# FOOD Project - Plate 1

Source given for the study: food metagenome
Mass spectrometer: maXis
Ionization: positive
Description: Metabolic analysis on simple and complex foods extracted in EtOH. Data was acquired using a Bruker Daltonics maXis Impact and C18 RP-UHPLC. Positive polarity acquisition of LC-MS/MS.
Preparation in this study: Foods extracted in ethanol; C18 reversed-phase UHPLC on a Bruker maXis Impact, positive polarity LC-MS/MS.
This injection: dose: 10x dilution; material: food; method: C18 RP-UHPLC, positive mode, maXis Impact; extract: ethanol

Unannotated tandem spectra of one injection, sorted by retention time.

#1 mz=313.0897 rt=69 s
313.090 : 100
151.037 : 20
185.042 : 14
130.999 : 7
149.013 : 7
285.092 : 5
167.024 : 4
149.057 : 4
105.034 : 4
84.084 : 4
110.073 : 3
195.073 : 3
180.089 : 3

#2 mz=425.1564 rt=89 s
188.071 : 100
205.097 : 20
146.060 : 16
189.074 : 11
159.092 : 6
206.102 : 4
132.081 : 4
243.049 : 3
144.080 : 3

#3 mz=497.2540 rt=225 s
177.055 : 100
145.028 : 33
234.111 : 14
178.058 : 11
325.108 : 10
322.212 : 6
408.145 : 6
149.060 : 6
117.033 : 5
155.118 : 5
183.148 : 4
146.032 : 4
351.088 : 4
120.080 : 3
136.076 : 3

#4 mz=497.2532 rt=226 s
177.055 : 100
145.028 : 36
234.112 : 14
178.059 : 12
325.108 : 10
155.118 : 6
117.034 : 5
408.143 : 5
149.060 : 5
146.032 : 3
497.249 : 3
172.145 : 3
351.084 : 3
382.165 : 3

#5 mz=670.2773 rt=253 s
670.277 : 100
177.055 : 63
406.131 : 35
477.201 : 24
494.229 : 21
248.129 : 16
622.029 : 11
423.155 : 11
145.029 : 10
407.132 : 9
495.234 : 8
178.060 : 6
378.100 : 5
478.205 : 5
149.062 : 3
520.204 : 3
379.100 : 2
400.221 : 2
408.125 : 2
159.093 : 2
72.081 : 2
424.152 : 2
117.029 : 2
249.129 : 2

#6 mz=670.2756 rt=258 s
670.276 : 100
234.114 : 75
177.054 : 60
494.230 : 31
622.029 : 19
235.115 : 13
495.235 : 12
178.056 : 8
653.254 : 6
120.078 : 5
231.121 : 5
420.144 : 5
175.106 : 4
377.185 : 4
477.200 : 4
145.027 : 4
157.050 : 4
129.101 : 4
344.207 : 3
97.028 : 3
86.095 : 3
668.259 : 3
115.040 : 3

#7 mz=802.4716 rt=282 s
358.234 : 100
298.176 : 87
802.472 : 50
445.244 : 39
185.092 : 34
199.108 : 31
417.250 : 26
261.181 : 25
435.326 : 23
505.303 : 21
359.236 : 20
86.097 : 15
157.097 : 15
171.114 : 15
280.166 : 14
453.337 : 13
446.247 : 12
299.178 : 11
436.329 : 7
183.149 : 7
160.133 : 7
340.223 : 7
418.255 : 6
506.307 : 6
454.341 : 5
245.129 : 5
211.145 : 5
542.300 : 5

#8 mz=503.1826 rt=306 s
503.183 : 100
311.067 : 46
457.139 : 24
295.072 : 15
293.058 : 14
185.058 : 12
312.070 : 10
131.050 : 8
307.129 : 6
458.139 : 6
177.055 : 6
250.093 : 6
296.074 : 4
341.110 : 4
216.125 : 3
109.027 : 3

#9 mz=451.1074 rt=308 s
177.055 : 100
145.029 : 52
287.045 : 18
159.000 : 15
219.018 : 13
437.075 : 13
117.032 : 12
177.007 : 11
261.034 : 10
377.051 : 9
182.997 : 9
205.040 : 9
169.050 : 9
146.034 : 8
195.020 : 7
269.035 : 6
395.064 : 6
419.066 : 6
127.041 : 6
149.059 : 6
243.013 : 6
303.041 : 6
187.028 : 6
109.028 : 6
178.055 : 5
189.006 : 5
279.018 : 5

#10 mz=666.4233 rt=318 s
227.176 : 100
199.181 : 65
374.245 : 60
194.117 : 41
120.081 : 39
219.151 : 36
293.186 : 23
247.148 : 17
228.179 : 16
375.246 : 14
473.318 : 14
86.095 : 13
622.032 : 12
445.317 : 9
195.121 : 8
200.183 : 8
360.232 : 7
220.154 : 6
233.165 : 5
261.160 : 4
121.083 : 4
375.209 : 4
294.197 : 4
374.183 : 3
446.323 : 3
248.149 : 3
194.071 : 3

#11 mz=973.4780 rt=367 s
973.479 : 100
169.050 : 13
436.329 : 7
435.325 : 5
109.029 : 5
332.105 : 4
454.341 : 4
331.104 : 4
170.053 : 4
437.330 : 3
407.330 : 2
453.338 : 2
171.056 : 1
408.324 : 1
455.346 : 1
272.085 : 1
110.032 : 1
271.083 : 1
426.355 : 1
273.185 : 1
913.478 : 1
333.113 : 1

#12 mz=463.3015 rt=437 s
463.302 : 100
337.275 : 10
338.281 : 5

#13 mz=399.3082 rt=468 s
399.309 : 100
175.015 : 16
311.295 : 7
379.317 : 5
231.079 : 5

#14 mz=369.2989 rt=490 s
369.298 : 100
368.426 : 56
369.431 : 14

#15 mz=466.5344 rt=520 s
466.535 : 100
184.075 : 5
242.285 : 4

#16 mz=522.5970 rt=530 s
522.599 : 100
381.330 : 12
520.588 : 7
184.072 : 5

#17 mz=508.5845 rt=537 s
508.582 : 100
284.335 : 5

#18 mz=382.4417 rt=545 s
382.442 : 100
381.333 : 3

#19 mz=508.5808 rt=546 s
508.583 : 100
135.004 : 4
203.053 : 4

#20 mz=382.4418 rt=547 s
382.441 : 100
85.101 : 3
184.073 : 3

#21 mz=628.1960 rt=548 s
355.069 : 100
223.066 : 56
299.062 : 52
359.030 : 42
285.010 : 41
225.043 : 35
356.072 : 34
371.101 : 23
357.070 : 20
224.064 : 16
286.012 : 12
360.026 : 11
281.054 : 11
373.092 : 11
300.065 : 10
91.060 : 10
297.084 : 10
372.101 : 10
301.060 : 9
341.017 : 9
429.092 : 8
361.029 : 8
287.005 : 8
167.056 : 7
303.017 : 7
149.046 : 7
267.005 : 6
431.086 : 5

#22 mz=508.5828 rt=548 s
508.580 : 100
254.285 : 4
282.308 : 3

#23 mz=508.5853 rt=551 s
508.582 : 100
492.543 : 4
254.280 : 4

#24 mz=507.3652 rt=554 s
365.106 : 100
507.370 : 91

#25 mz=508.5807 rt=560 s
508.584 : 100
508.472 : 3

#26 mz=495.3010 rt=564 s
495.301 : 100
494.564 : 29
495.566 : 11

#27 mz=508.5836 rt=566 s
508.582 : 100
254.288 : 3

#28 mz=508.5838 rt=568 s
508.583 : 100
492.562 : 5
381.331 : 3
256.309 : 3

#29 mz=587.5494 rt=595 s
587.549 : 100
587.444 : 2

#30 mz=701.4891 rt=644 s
467.310 : 100
438.288 : 94
419.264 : 84
482.310 : 72
525.352 : 72
157.122 : 66
554.374 : 64
651.431 : 63
186.124 : 60
431.273 : 58
511.825 : 53

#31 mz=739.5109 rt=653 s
739.509 : 100
525.349 : 14
496.828 : 12
438.288 : 11
365.113 : 11
736.693 : 11
117.090 : 9
467.310 : 8
175.133 : 8
554.374 : 8
381.225 : 8
460.301 : 7
563.387 : 7
737.504 : 7
447.301 : 7
671.452 : 7
496.336 : 7
721.494 : 7
700.461 : 7

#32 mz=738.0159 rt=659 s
525.354 : 100
555.358 : 96
381.243 : 90
496.323 : 76
409.274 : 64
526.340 : 63
612.421 : 62
380.241 : 60
591.391 : 59
186.121 : 58
584.878 : 58

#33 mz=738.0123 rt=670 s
736.490 : 100
380.243 : 53
583.399 : 42
117.092 : 41
438.284 : 41
99.081 : 35
157.126 : 33
409.269 : 30
526.320 : 30
729.492 : 29
548.359 : 28
391.226 : 28

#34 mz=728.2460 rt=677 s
728.251 : 100
475.807 : 10
554.379 : 9
438.794 : 8
117.092 : 7
496.333 : 7
186.129 : 6
496.830 : 6
175.125 : 6
649.429 : 6
380.248 : 5

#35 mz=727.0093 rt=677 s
592.388 : 100
725.500 : 98
409.270 : 96
533.349 : 91
467.311 : 84
467.807 : 69
685.435 : 69
691.475 : 68
359.219 : 67

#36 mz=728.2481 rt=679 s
728.251 : 100
117.092 : 18
133.088 : 11
724.870 : 10
725.082 : 9
215.144 : 8
435.291 : 8
686.444 : 8
108.085 : 8
475.294 : 8
79.065 : 7
554.370 : 7
447.289 : 7
634.430 : 7
409.259 : 7
670.452 : 7
137.110 : 7
685.431 : 7

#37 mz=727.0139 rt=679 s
724.874 : 100
554.368 : 88
533.340 : 80
117.092 : 77
724.680 : 77
547.357 : 73
133.086 : 72
498.661 : 71
555.370 : 70
525.354 : 67
215.146 : 66
460.296 : 66
496.322 : 66
438.291 : 61
691.987 : 61

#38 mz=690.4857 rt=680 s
402.260 : 100
525.351 : 98
409.266 : 72
467.813 : 71
583.907 : 71
226.955 : 65
496.332 : 65
583.400 : 64
215.141 : 63

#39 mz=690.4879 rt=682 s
583.393 : 100
351.228 : 51
438.291 : 50
409.270 : 44
576.387 : 44
226.949 : 42

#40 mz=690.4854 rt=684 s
547.367 : 100
409.274 : 59
447.285 : 59
525.354 : 47
467.817 : 43
583.897 : 42
612.414 : 42
489.329 : 41
409.226 : 40

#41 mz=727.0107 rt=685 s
685.436 : 100
686.440 : 41
687.441 : 17
467.316 : 9
533.349 : 7
554.375 : 7
421.275 : 7
641.434 : 7
591.407 : 6
525.862 : 6
678.958 : 6
583.398 : 6
380.241 : 6
686.379 : 6
388.238 : 6
612.415 : 5
641.949 : 5
108.085 : 5
679.460 : 5

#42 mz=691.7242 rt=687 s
691.722 : 100
431.278 : 9
688.448 : 8
525.346 : 7
373.738 : 7
612.418 : 7
409.269 : 6
226.956 : 6
496.337 : 6
641.442 : 6
690.057 : 6
402.253 : 5
689.667 : 5

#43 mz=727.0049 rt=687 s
685.436 : 100
686.440 : 40
687.439 : 10
554.371 : 4
525.351 : 3

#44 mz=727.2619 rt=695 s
685.441 : 100
496.337 : 43
562.374 : 43
388.244 : 33
583.384 : 32
724.882 : 30
380.249 : 29
533.345 : 29
525.362 : 28
438.293 : 27
504.322 : 27
475.309 : 26
691.720 : 26
686.447 : 25
591.407 : 24
467.309 : 23

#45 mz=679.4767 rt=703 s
438.287 : 100
409.264 : 99
583.395 : 84
135.003 : 84
496.835 : 72
496.327 : 67
467.811 : 64
487.324 : 63

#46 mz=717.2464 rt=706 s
717.244 : 100
612.415 : 9
467.310 : 8
395.254 : 5
416.277 : 5
525.346 : 5
583.387 : 5

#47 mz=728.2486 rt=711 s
728.250 : 100
438.291 : 6
525.357 : 5
446.286 : 5
402.258 : 4
678.451 : 4
717.247 : 4
554.376 : 3
685.438 : 3

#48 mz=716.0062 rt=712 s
409.272 : 100
409.771 : 90
713.282 : 86
627.421 : 83
554.379 : 68

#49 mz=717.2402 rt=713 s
717.243 : 100
583.887 : 8
409.268 : 8
525.842 : 7
373.241 : 6
380.263 : 6
453.293 : 6
496.324 : 6
715.213 : 6
540.352 : 6
554.376 : 6
627.415 : 5
438.288 : 5
459.950 : 5
524.345 : 5

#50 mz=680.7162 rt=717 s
680.719 : 100
270.974 : 10
525.344 : 8
496.332 : 7
135.004 : 7
216.925 : 7
554.368 : 5
612.419 : 5
226.951 : 5
438.286 : 4
583.394 : 4
496.828 : 4
466.291 : 4

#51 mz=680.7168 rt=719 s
680.718 : 100
270.979 : 9
496.331 : 8
135.003 : 8
525.358 : 7
554.373 : 7
438.287 : 7
216.924 : 6
612.413 : 6
447.288 : 6
583.385 : 5
438.793 : 5
409.257 : 5
380.747 : 5
467.316 : 5
641.926 : 4
641.431 : 4
495.320 : 4
389.248 : 4
435.284 : 4

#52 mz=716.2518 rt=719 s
525.349 : 100
496.331 : 82
157.105 : 75
713.748 : 75
679.446 : 72
157.122 : 71
464.957 : 67
680.977 : 65
496.838 : 63
612.410 : 63
380.747 : 62

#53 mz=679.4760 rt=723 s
467.308 : 100
270.976 : 87
216.922 : 78
226.953 : 46
380.243 : 43
612.913 : 42
135.000 : 40
496.835 : 38
679.469 : 37
158.964 : 34
554.358 : 34
583.396 : 34
157.108 : 33
208.890 : 33
583.892 : 32
365.110 : 31
525.354 : 31
268.962 : 30

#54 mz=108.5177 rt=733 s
99.947 : 100
97.009 : 76
90.948 : 47
88.005 : 37
57.939 : 31
96.009 : 29
